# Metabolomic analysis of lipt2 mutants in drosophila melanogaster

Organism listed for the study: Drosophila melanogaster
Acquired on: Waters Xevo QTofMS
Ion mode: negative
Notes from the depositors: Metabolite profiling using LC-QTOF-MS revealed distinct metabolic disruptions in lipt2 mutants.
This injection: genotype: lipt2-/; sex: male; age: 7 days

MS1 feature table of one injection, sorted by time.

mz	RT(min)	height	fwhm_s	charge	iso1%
132.946	0.54	3.8e1	8	-	-
127.001	0.56	1.7e2	8	-	-
403.005	0.56	5.3e1	5	-	-
116.973	0.56	5.2e1	6	-	-
320.998	0.57	1.5e2	5	-	-
434.950	0.57	1.5e2	5	-	-
532.922	0.57	7.9e1	4	-	-
712.916	0.57	4.0e1	5	-	-
306.982	0.57	3.8e1	5	-	-
696.941	0.57	3.7e1	4	-	-
534.913	0.57	3.0e1	5	-	-
141.015	0.58	1.4e3	7	1	6
336.972	0.58	2.0e2	4	-	-
434.945	0.58	1.4e2	7	-	-
352.946	0.58	1.3e2	4	-	-
223.018	0.58	1.1e2	5	-	-
614.933	0.58	6.2e1	4	-	-
305.025	0.58	5.8e1	4	-	-
322.965	0.58	5.7e1	6	-	-
630.907	0.58	5.5e1	4	-	-
632.901	0.58	3.7e1	3	-	-
156.990	0.59	1.1e3	8	1	5
418.977	0.59	1.3e2	4	-	-
271.081	0.59	1.0e2	4	1	6
254.971	0.59	7.1e1	6	-	-
598.958	0.59	4.7e1	5	-	-
353.086	0.59	4.4e1	5	-	-
354.945	0.59	3.1e1	4	-	-
243.075	0.59	3.1e1	5	-	-
145.097	0.60	5.0e1	6	-	-
131.083	0.60	3.5e1	5	-	-
173.104	0.61	2.6e2	6	1	9
236.063	0.63	2.0e2	6	-	-
252.039	0.63	8.9e1	4	-	-
289.994	0.63	3.7e1	4	-	-
181.106	0.64	5.2e1	6	-	-
283.026	0.64	5.0e1	4	-	-
347.088	0.65	1.1e2	4	-	-
331.110	0.65	8.3e1	4	-	-
154.061	0.66	1.2e3	7	1	9
201.025	0.66	3.1e2	7	1	23
187.007	0.68	5.3e1	4	-	-
152.082	0.71	4.0e2	4	1	11
110.071	0.71	5.5e1	5	-	-
188.058	0.72	5.5e1	4	-	-
104.035	0.74	2.0e2	5	1	6
102.054	0.74	3.2e1	3	-	-
88.040	0.75	2.6e2	5	-	-
249.021	0.75	1.5e2	6	-	-
286.983	0.75	5.6e1	6	-	-
146.068	0.75	5.3e1	5	-	-
127.051	0.75	4.2e1	5	-	-
214.049	0.77	5.1e2	5	-	-
145.061	0.77	4.9e2	6	-	-
339.060	0.77	7.5e1	4	-	-
124.006	0.78	2.1e3	5	1	4
304.070	0.78	2.8e2	4	1	12
325.125	0.78	1.8e2	4	-	-
284.098	0.78	1.0e2	4	-	-
87.009	0.78	4.3e1	5	-	-
316.120	0.78	3.5e1	6	-	-
179.054	0.79	1.8e3	5	1	8
215.033	0.79	6.9e2	5	1	8
89.025	0.79	4.1e2	5	1	5
71.014	0.79	3.7e2	4	1	5
268.105	0.79	2.3e2	4	-	-
119.035	0.79	2.2e2	5	-	-
143.034	0.79	2.1e2	5	-	-
118.051	0.79	9.4e1	6	-	-
149.044	0.79	5.8e1	6	-	-
101.024	0.80	4.3e2	4	1	7
113.024	0.80	2.6e2	4	-	-
239.077	0.80	1.9e2	5	-	-
225.059	0.80	7.6e1	5	-	-
359.118	0.80	6.3e1	3	-	-
181.065	0.80	5.9e1	8	-	-
164.038	0.81	3.8e2	5	1	7
344.103	0.81	3.7e2	3	-	-
501.118	0.82	9.0e1	3	-	-
556.164	0.82	6.3e1	4	-	-
376.102	0.84	1.8e3	5	-	-
157.036	0.84	2.1e2	5	-	-
506.155	0.84	1.8e2	3	1	22
753.210	0.84	1.4e2	4	-	-
466.126	0.84	1.4e2	4	-	-
487.178	0.84	6.4e1	3	-	-
521.174	0.84	4.8e1	4	-	-
718.218	0.85	8.4e2	4	1	35
161.045	0.85	3.7e2	8	1	8
499.147	0.85	1.0e2	6	-	-
341.110	0.86	7.0e2	4	1	15
456.172	0.86	3.0e2	4	1	22
683.227	0.86	3.0e2	4	-	-
379.085	0.86	1.8e2	4	-	-
401.131	0.86	1.6e2	5	-	-
294.119	0.86	1.2e2	4	1	13
387.117	0.86	7.5e1	5	-	-
281.089	0.86	7.2e1	5	-	-
721.204	0.86	4.5e1	4	-	-
114.055	0.87	1.3e3	4	1	7
538.157	0.87	3.9e1	4	-	-
584.194	0.88	6.2e1	4	-	-
242.081	0.89	3.4e2	3	1	8
168.043	0.89	3.3e2	4	-	-
746.248	0.89	1.1e2	3	1	27
482.129	0.89	8.2e1	4	-	-
503.162	0.91	4.3e2	4	1	13
644.182	0.91	3.1e2	4	-	-
549.169	0.91	1.0e2	5	-	-
665.215	0.92	4.1e2	4	1	31
140.011	0.92	3.6e2	6	-	-
563.184	0.92	3.3e2	5	1	27
539.139	0.92	2.2e2	4	-	-
806.231	0.92	1.3e2	3	1	44
541.141	0.92	9.1e1	5	-	-
78.959	0.92	7.8e1	8	-	-
848.280	0.92	6.1e1	4	1	35
711.229	0.92	5.2e1	4	-	-
908.292	0.92	3.9e1	4	-	-
725.238	0.93	1.9e2	3	1	29
701.195	0.94	1.0e2	4	1	43
226.995	0.94	4.6e1	3	-	-
177.034	0.96	5.1e1	4	-	-
218.034	0.99	3.2e1	9	-	-
116.072	1.00	8.0e1	6	-	-
127.002	1.08	3.2e1	7	-	-
217.003	1.14	9.1e1	21	-	-
148.044	1.16	7.1e1	5	-	-
126.999	1.16	3.8e1	7	-	-
158.990	1.17	3.2e1	29	-	-
141.016	1.20	1.6e2	60	-	-
127.001	1.24	4.8e1	46	-	-
156.990	1.26	2.6e2	60	-	-
118.921	1.37	5.2e1	26	-	-
142.974	1.47	6.6e1	58	-	-
217.004	1.58	7.3e1	26	-	-
118.919	1.65	4.6e1	21	-	-
180.067	1.75	1.1e2	8	-	-
130.085	1.86	1.0e2	6	-	-
130.087	1.87	9.9e1	8	-	-
118.922	1.87	4.4e1	8	-	-
102.056	1.96	7.9e1	8	1	11
369.005	1.96	5.2e1	8	-	-
146.044	1.97	2.1e3	8	1	8
128.034	1.97	2.8e2	6	-	-
331.055	1.97	1.7e2	6	-	-
315.083	1.97	5.3e1	8	-	-
146.257	1.97	5.2e1	4	-	-
70.948	1.97	4.2e1	6	-	-
315.078	1.98	5.1e1	7	1	18
132.028	2.02	4.3e1	8	-	-
331.050	2.03	9.2e1	5	1	22
333.059	2.06	9.5e1	7	-	-
333.056	2.08	7.3e1	10	-	-
258.037	2.18	5.0e1	7	-	-
217.005	2.22	6.3e1	6	-	-
142.973	2.22	6.0e1	18	-	-
217.003	2.33	6.9e1	29	-	-
127.001	2.33	4.6e1	26	-	-
118.920	2.40	8.2e1	12	-	-
142.975	2.48	7.2e1	12	-	-
232.903	2.53	1.1e2	8	-	-
399.095	2.54	2.5e2	6	1	18
398.103	2.54	6.7e1	6	-	-
96.969	2.55	1.7e3	8	-	-
194.945	2.55	9.3e2	6	1	2
176.935	2.55	7.3e2	6	-	-
292.923	2.55	2.9e2	3	-	-
78.960	2.55	2.4e2	7	-	-
293.029	2.55	1.6e2	5	-	-
586.851	2.55	4.0e1	4	-	-
684.826	2.55	3.2e1	4	-	-
624.808	2.55	3.2e1	4	-	-
195.048	2.56	2.9e3	7	-	-
196.055	2.56	3.2e2	6	-	-
195.295	2.56	1.9e2	5	-	-
293.027	2.56	1.5e2	5	-	-
129.019	2.56	1.1e2	6	-	-
330.878	2.56	9.6e1	6	-	-
391.109	2.56	8.2e1	5	1	13
428.854	2.56	7.8e1	6	-	-
330.987	2.56	3.8e1	6	-	-
214.889	2.57	3.2e1	8	-	-
178.968	2.60	3.7e1	6	-	-
135.029	2.61	4.9e1	8	-	-
193.035	2.62	1.2e2	7	-	-
132.946	2.69	9.1e1	17	-	-
170.901	2.69	4.1e1	10	-	-
89.024	2.69	3.6e1	8	-	-
200.096	2.71	4.3e1	10	-	-
134.943	2.71	3.2e1	7	-	-
70.947	2.73	9.5e1	13	-	-
72.944	2.76	7.2e1	13	-	-
118.922	2.77	3.7e1	3	-	-
108.902	2.82	3.0e1	15	-	-
142.978	2.84	4.3e1	15	-	-
118.917	2.89	4.6e1	6	-	-
332.949	2.89	3.8e1	5	-	-
259.021	2.90	3.8e2	5	1	9
217.004	2.91	5.8e1	22	-	-
